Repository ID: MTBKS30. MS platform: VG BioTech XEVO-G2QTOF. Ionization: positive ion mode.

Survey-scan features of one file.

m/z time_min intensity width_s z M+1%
171.994 5.77 1.4e2 3 - -
110.020 5.77 2.9e2 2 - -
449.106 5.77 2.0e2 5 - -
182.985 5.77 1.5e2 6 - -
90.506 5.77 1.4e2 5 - -
112.018 5.78 4.1e2 4 - -
672.214 5.78 1.5e2 3 - -
123.081 5.78 1.2e2 3 - -
275.202 5.78 1.2e2 3 - -
130.049 5.78 1.1e2 2 - -
157.127 5.79 1.3e2 2 - -
139.108 5.79 1.3e2 5 - -
599.204 5.79 2.2e2 2 - -
369.114 5.79 1.7e2 10 - -
139.115 5.79 1.5e2 1 - -
547.198 5.80 2.6e2 4 - -
449.101 5.80 1.4e2 5 - -
674.238 5.80 3.0e2 4 1 52
207.067 5.80 2.3e2 3 - -
527.186 5.81 1.8e2 4 - -
163.041 5.81 2.2e2 5 - -
567.229 5.82 3.3e2 3 - -
612.187 5.82 1.9e2 9 - -
552.217 5.82 1.3e2 8 - -
1021.365 5.84 2.9e2 8 - -
225.184 5.84 1.5e2 8 - -
209.152 5.84 1.4e2 4 - -
241.177 5.85 2.1e2 7 - -
1023.394 5.85 1.7e2 7 - -
239.163 5.85 1.6e2 8 - -
1022.373 5.88 4.2e2 8 - -
1120.318 5.88 3.3e2 9 - -
169.086 5.91 2.9e2 8 - -
493.198 5.91 1.2e2 10 - -
632.288 5.93 2.4e2 8 - -
691.253 5.93 1.7e2 10 - -
749.108 5.93 1.6e2 8 - -
793.093 5.95 1.8e2 6 - -
147.932 5.95 1.4e2 9 - -
745.130 5.96 2.2e2 3 - -
